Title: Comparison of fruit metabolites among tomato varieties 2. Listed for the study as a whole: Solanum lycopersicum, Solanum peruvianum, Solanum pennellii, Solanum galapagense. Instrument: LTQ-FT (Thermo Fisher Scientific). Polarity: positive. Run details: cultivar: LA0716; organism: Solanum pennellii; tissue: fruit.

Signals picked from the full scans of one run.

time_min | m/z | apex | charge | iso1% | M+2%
35.13 | 1101.704 | 4.7e4 | 1 | 67 | -
35.13 | 1118.729 | 4.4e4 | 1 | 66 | -
35.13 | 469.355 | 3.8e4 | - | - | -
35.13 | 541.282 | 2.6e4 | - | - | -
35.13 | 810.900 | 1.9e4 | - | - | -
35.13 | 271.188 | 1.1e4 | - | - | -
35.16 | 239.212 | 1.3e4 | - | - | -
35.16 | 810.937 | 1.1e4 | - | - | -
35.19 | 540.948 | 7.1e4 | - | - | -
35.19 | 781.560 | 5.6e4 | - | - | -
35.22 | 376.035 | 8.7e4 | - | - | -
35.25 | 249.207 | 5.4e4 | - | - | -
35.25 | 283.623 | 2.2e4 | - | - | -
35.25 | 818.414 | 1.3e4 | - | - | -
35.28 | 224.186 | 1.2e4 | - | - | -
35.31 | 625.361 | 2.0e4 | - | - | -
35.31 | 444.700 | 1.5e4 | - | - | -
35.34 | 387.197 | 1.7e5 | - | - | -
35.34 | 303.145 | 1.3e5 | 1 | 14 | -
35.34 | 476.280 | 7.1e4 | - | - | -
35.34 | 854.481 | 6.7e4 | - | - | -
35.34 | 840.466 | 5.4e4 | - | - | -
35.34 | 443.169 | 4.5e4 | - | - | -
35.34 | 283.624 | 3.8e4 | - | - | -
35.34 | 1013.035 | 3.7e4 | - | - | -
35.34 | 828.895 | 3.1e4 | - | - | -
35.37 | 809.397 | 1.7e5 | 1 | 73 | -
35.37 | 1013.507 | 1.0e5 | - | - | -
35.37 | 826.484 | 3.4e4 | - | - | -
35.40 | 826.414 | 1.0e5 | 1 | 49 | 15
35.40 | 826.471 | 8.1e4 | 1 | 45 | -
35.40 | 849.390 | 2.9e4 | - | - | -
35.40 | 450.274 | 2.1e4 | - | - | -
35.40 | 826.503 | 1.9e4 | - | - | -
35.40 | 1186.811 | 1.2e4 | - | - | -
35.43 | 828.406 | 1.3e5 | 2 | 69 | -
35.43 | 1030.520 | 6.8e4 | 2 | 104 | -
35.43 | 634.283 | 2.9e4 | - | - | -
35.43 | 820.418 | 2.8e4 | 2 | 99 | -
35.43 | 855.493 | 2.4e4 | - | - | -
35.43 | 1013.479 | 2.3e4 | - | - | -
35.46 | 840.476 | 1.0e5 | 1 | 38 | -
35.46 | 836.395 | 6.6e4 | 2 | 79 | -
35.46 | 773.410 | 5.3e4 | - | - | -
35.46 | 443.172 | 4.6e4 | - | - | -
35.46 | 427.197 | 3.2e4 | - | - | -
35.46 | 1235.638 | 3.1e4 | - | - | -
35.46 | 809.349 | 1.9e4 | - | - | -
35.46 | 832.400 | 1.9e4 | - | - | -
35.46 | 626.286 | 1.7e4 | 2 | 105 | -
35.50 | 809.453 | 7.2e4 | 1 | 64 | -
35.50 | 809.379 | 6.0e4 | 1 | 35 | -
35.50 | 626.297 | 5.6e4 | 2 | 62 | -
35.50 | 1014.513 | 4.8e4 | - | - | -
35.50 | 826.380 | 1.4e4 | - | - | -
35.53 | 387.209 | 5.4e4 | - | - | -
35.56 | 1012.537 | 3.4e4 | - | - | -
35.56 | 387.212 | 2.3e4 | - | - | -
35.65 | 142.098 | 3.9e4 | - | - | -
35.65 | 317.161 | 3.7e4 | - | - | -
35.65 | 675.688 | 2.3e4 | - | - | -
35.69 | 266.233 | 5.0e4 | - | - | -
35.69 | 848.378 | 2.9e4 | - | - | -
35.69 | 381.036 | 2.2e4 | - | - | -
35.69 | 1013.528 | 1.5e4 | - | - | -
35.72 | 607.349 | 8.2e4 | 1 | 26 | -
35.81 | 609.270 | 9.6e4 | - | - | -
35.81 | 625.361 | 6.7e4 | 1 | 31 | -
35.81 | 660.397 | 2.9e4 | 1 | 43 | -
35.81 | 810.900 | 2.5e4 | - | - | -
35.81 | 541.282 | 2.4e4 | - | - | -
35.81 | 382.030 | 1.7e4 | - | - | -
35.84 | 309.998 | 2.3e4 | - | - | -
35.88 | 436.255 | 2.1e4 | - | - | -
35.88 | 810.937 | 1.2e4 | - | - | -
35.91 | 469.355 | 4.6e4 | - | - | -
35.91 | 301.071 | 1.2e4 | - | - | -
35.93 | 518.317 | 3.2e4 | - | - | -
36.04 | 379.039 | 8.2e4 | - | - | -
36.04 | 142.098 | 2.9e4 | - | - | -
36.07 | 377.042 | 8.4e4 | - | - | -
36.07 | 610.274 | 3.2e4 | - | - | -
36.10 | 401.218 | 4.6e4 | - | - | -
36.13 | 436.255 | 2.7e4 | - | - | -
36.19 | 331.003 | 3.0e4 | - | - | -
36.19 | 399.202 | 2.6e4 | - | - | -
36.19 | 308.001 | 2.0e4 | - | - | -
36.19 | 783.544 | 1.2e4 | - | - | -
36.22 | 381.036 | 2.4e4 | - | - | -
36.25 | 329.002 | 1.7e4 | - | - | -
36.27 | 329.006 | 1.2e5 | - | - | -
36.27 | 327.009 | 1.1e5 | - | - | -
36.27 | 611.288 | 3.5e4 | - | - | -
36.27 | 331.003 | 3.2e4 | - | - | -
36.27 | 327.005 | 2.0e4 | - | - | -
36.27 | 468.309 | 1.9e4 | - | - | -
36.27 | 388.205 | 1.3e4 | - | - | -
36.27 | 224.186 | 1.2e4 | - | - | -
36.30 | 811.921 | 3.1e4 | - | - | -
36.30 | 762.494 | 2.1e4 | - | - | -
36.30 | 540.604 | 2.0e4 | - | - | -
36.30 | 818.916 | 1.3e4 | - | - | -
36.33 | 142.098 | 3.0e4 | - | - | -
36.35 | 540.948 | 7.8e4 | - | - | -
36.35 | 253.086 | 2.8e4 | - | - | -
36.35 | 637.360 | 2.3e4 | 1 | 50 | -
36.41 | 308.001 | 2.1e4 | - | - | -
36.44 | 327.009 | 4.6e4 | - | - | -
36.44 | 730.541 | 2.5e4 | - | - | -
36.44 | 540.939 | 1.6e4 | 3 | 53 | -
36.44 | 810.383 | 1.4e4 | 1 | 55 | -
36.47 | 470.358 | 1.4e4 | - | - | -
36.53 | 541.282 | 3.4e4 | - | - | -
36.55 | 540.613 | 9.9e4 | - | - | -
36.58 | 731.543 | 1.6e4 | - | - | -
36.58 | 835.536 | 1.3e4 | - | - | -
36.61 | 235.183 | 5.1e4 | - | - | -
36.61 | 376.042 | 4.9e4 | 1 | 14 | 99
36.61 | 381.036 | 2.6e4 | - | - | -
36.61 | 810.399 | 2.6e4 | - | - | -
36.61 | 382.030 | 2.0e4 | - | - | -
36.61 | 610.296 | 1.2e4 | - | - | -
36.64 | 518.317 | 3.9e4 | 1 | 30 | -
36.64 | 142.098 | 2.8e4 | - | - | -
36.64 | 523.259 | 1.2e4 | - | - | -
36.67 | 317.160 | 8.3e4 | 1 | 21 | -
36.67 | 249.206 | 4.0e4 | 1 | 18 | -
36.73 | 379.039 | 8.1e4 | - | - | -
36.73 | 782.589 | 2.6e4 | - | - | -
36.73 | 840.498 | 2.0e4 | - | - | -
36.73 | 317.157 | 1.2e4 | - | - | -
36.76 | 315.084 | 1.5e5 | 1 | 17 | -
36.76 | 405.249 | 3.9e4 | - | - | -
36.76 | 142.098 | 3.2e4 | - | - | -
36.76 | 436.249 | 3.1e4 | - | - | -
36.76 | 923.366 | 2.0e4 | - | - | -
36.76 | 854.515 | 1.8e4 | - | - | -
36.79 | 875.409 | 1.6e5 | 1 | 42 | 11
36.79 | 837.452 | 8.4e4 | 1 | 39 | -
36.79 | 1027.508 | 6.5e4 | 1 | 56 | -
36.79 | 401.213 | 5.7e4 | 1 | 27 | -
36.79 | 303.144 | 3.6e4 | - | - | -
36.79 | 882.510 | 2.9e4 | - | - | -
36.79 | 1019.530 | 2.8e4 | 2 | 120 | -
36.79 | 315.092 | 2.6e4 | - | - | -
36.79 | 457.185 | 2.2e4 | - | - | -
36.79 | 796.259 | 2.1e4 | - | - | -
36.79 | 441.211 | 1.3e4 | - | - | -
36.82 | 859.434 | 7.5e4 | 1 | 44 | -
36.82 | 868.493 | 5.1e4 | 1 | 47 | -
36.82 | 653.403 | 3.1e4 | - | - | -
36.82 | 401.223 | 2.0e4 | - | - | -
36.82 | 309.998 | 1.9e4 | - | - | -
36.82 | 680.023 | 1.8e4 | 3 | 111 | -
36.82 | 1200.794 | 1.7e4 | - | - | -
36.85 | 249.206 | 3.8e4 | - | - | -
36.85 | 290.631 | 3.5e4 | - | - | -
36.85 | 794.262 | 2.6e4 | - | - | -
36.85 | 840.462 | 1.4e4 | - | - | -
36.85 | 401.226 | 1.2e4 | - | - | -
36.92 | 266.233 | 4.6e4 | - | - | -
36.92 | 649.359 | 3.0e4 | - | - | -
36.95 | 780.538 | 2.0e4 | - | - | -
36.95 | 275.201 | 1.9e4 | - | - | -
36.98 | 781.560 | 7.2e4 | - | - | -
36.98 | 835.537 | 1.5e4 | - | - | -
37.00 | 387.238 | 5.2e4 | - | - | -
37.00 | 541.282 | 2.8e4 | - | - | -
37.00 | 1103.708 | 1.2e4 | - | - | -
37.03 | 387.202 | 2.8e4 | - | - | -
37.06 | 266.233 | 3.8e4 | - | - | -
37.06 | 540.604 | 1.6e4 | - | - | -
37.06 | 811.403 | 1.5e4 | - | - | -
37.06 | 810.437 | 1.3e4 | - | - | -
37.06 | 541.275 | 1.3e4 | - | - | -
37.08 | 372.348 | 3.2e4 | - | - | -
37.11 | 510.464 | 2.2e4 | - | - | -
37.14 | 478.287 | 8.1e4 | 1 | 31 | -
37.14 | 309.998 | 1.5e4 | - | - | -
37.16 | 377.042 | 9.2e4 | - | - | -
37.16 | 308.001 | 1.8e4 | - | - | -
37.16 | 1013.527 | 1.7e4 | - | - | -
37.16 | 818.416 | 1.4e4 | - | - | -
37.19 | 405.249 | 5.2e4 | - | - | -
37.19 | 1102.578 | 1.4e4 | 2 | 101 | -
37.19 | 422.276 | 1.4e4 | - | - | -
37.19 | 428.265 | 1.3e4 | - | - | -
37.22 | 266.233 | 3.8e4 | - | - | -
37.22 | 1102.824 | 1.7e4 | - | - | -
37.30 | 419.229 | 3.3e4 | - | - | -
37.30 | 1103.710 | 1.4e4 | - | - | -
37.33 | 142.098 | 2.5e4 | - | - | -
37.36 | 953.377 | 3.7e4 | 1 | 50 | -
37.38 | 284.332 | 5.3e4 | - | - | -
37.38 | 523.259 | 3.8e4 | - | - | -
37.38 | 317.160 | 2.9e4 | - | - | -
37.38 | 680.357 | 1.7e4 | - | - | -
37.41 | 1019.532 | 2.9e4 | 2 | 84 | -
37.41 | 142.098 | 2.9e4 | - | - | -
37.45 | 345.094 | 9.7e4 | 1 | 18 | -
